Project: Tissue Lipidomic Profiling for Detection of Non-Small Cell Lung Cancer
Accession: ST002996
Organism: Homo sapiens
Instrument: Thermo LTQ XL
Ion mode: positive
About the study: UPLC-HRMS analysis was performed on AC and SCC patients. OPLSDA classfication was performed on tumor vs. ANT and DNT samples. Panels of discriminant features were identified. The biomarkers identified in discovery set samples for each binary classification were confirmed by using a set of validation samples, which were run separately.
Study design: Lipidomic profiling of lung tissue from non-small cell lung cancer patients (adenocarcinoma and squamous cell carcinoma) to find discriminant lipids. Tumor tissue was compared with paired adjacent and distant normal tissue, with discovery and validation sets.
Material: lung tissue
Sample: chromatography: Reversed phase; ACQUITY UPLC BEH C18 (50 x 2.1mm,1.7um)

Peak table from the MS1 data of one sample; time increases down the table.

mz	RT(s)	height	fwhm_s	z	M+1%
682.327	232	7.6e5	11	1	50
125.071	232	5.4e5	141	-	-
519.368	232	5.2e5	11	-	-
469.436	232	4.1e5	46	-	-
498.488	233	8.3e5	14	1	44
691.396	233	6.0e5	12	-	-
412.378	233	5.6e5	70	-	-
774.505	233	5.1e5	25	-	-
697.478	233	5.0e5	9	-	-
737.509	233	4.1e5	7	-	-
676.491	234	5.5e6	16	1	46
817.499	234	2.1e6	12	1	47
800.519	234	1.5e6	36	-	-
748.522	234	4.5e5	9	-	-
1103.632	234	4.1e5	33	-	-
311.258	235	3.7e6	16	1	20
811.531	235	5.2e5	11	-	-
239.149	235	4.0e5	152	-	-
564.498	236	2.7e6	11	1	36
624.520	236	2.5e6	16	-	-
340.394	236	1.7e6	18	1	28
856.512	236	1.3e6	9	1	75
869.531	236	7.1e5	12	1	62
621.488	236	6.4e5	18	-	-
796.628	236	6.1e5	68	-	-
384.383	236	4.1e5	7	-	-
448.391	238	6.8e6	14	1	36
886.558	238	3.0e6	12	1	59
367.336	238	2.4e6	8	1	32
720.518	238	1.2e6	14	1	46
469.365	238	8.0e5	7	-	-
470.372	238	6.9e5	8	-	-
856.584	238	6.3e5	9	1	57
822.530	238	5.0e5	6	-	-
851.521	238	4.9e5	7	-	-
770.613	238	4.7e5	74	-	-
661.527	239	6.3e6	12	1	42
753.527	239	5.7e6	16	-	-
408.456	239	1.2e6	13	1	32
546.488	239	8.9e5	12	-	-
699.541	239	8.4e5	20	-	-
663.453	239	7.5e5	48	-	-
442.424	239	6.3e5	14	-	-
1151.705	239	3.8e5	13	1	103
777.505	240	2.5e6	14	-	-
770.501	240	5.4e5	9	-	-
410.399	240	3.9e5	5	-	-
786.528	241	3.1e6	15	1	50
359.258	241	1.5e6	14	1	27
489.405	241	1.1e6	11	-	-
693.552	241	6.9e5	11	-	-
443.352	241	4.1e5	37	-	-
802.593	242	3.6e6	12	-	-
700.550	242	1.8e6	13	1	57
746.533	242	1.0e6	14	-	-
664.491	242	9.8e5	11	1	48
854.626	242	7.9e5	13	1	50
770.533	242	7.9e5	36	-	-
453.336	242	5.5e5	9	-	-
804.602	242	4.5e5	16	-	-
400.415	242	4.2e5	25	-	-
800.579	243	5.5e6	25	1	51
793.498	243	5.2e6	14	1	43
614.500	243	1.4e6	14	1	59
784.583	243	1.0e6	30	1	59
809.470	243	6.5e5	13	-	-
556.494	243	5.5e5	14	-	-
892.590	243	5.1e5	16	-	-
732.517	243	4.1e5	11	-	-
818.590	245	5.2e6	16	1	50
383.331	245	3.8e6	12	1	19
816.490	245	3.8e5	28	-	-
647.503	246	3.9e6	16	1	43
734.533	246	5.6e5	15	-	-
495.441	246	3.9e5	11	-	-
366.373	247	5.8e6	9	1	29
924.559	247	4.6e6	13	1	56
824.579	247	2.0e6	55	1	54
580.469	247	1.5e6	13	1	35
907.532	247	1.5e6	13	1	55
715.510	247	5.3e5	20	-	-
827.522	247	4.3e5	11	-	-
862.559	248	3.7e6	14	1	57
687.543	248	3.1e6	18	1	48
842.590	248	2.8e6	12	1	49
630.446	248	1.8e6	13	1	38
370.404	248	1.3e6	19	1	27
845.532	248	1.1e6	13	1	52
705.722	248	5.7e5	7	-	-
465.409	248	5.5e5	12	-	-
541.566	248	3.8e5	11	-	-
753.502	249	5.2e6	20	1	42
340.357	249	3.9e6	11	1	23
826.594	249	3.9e6	23	1	53
483.419	249	2.2e6	9	1	30
740.521	249	1.3e6	22	1	47
1138.755	249	8.6e5	7	1	65
741.554	249	7.9e5	13	-	-
848.577	249	6.2e5	21	-	-
761.586	249	5.3e5	21	-	-
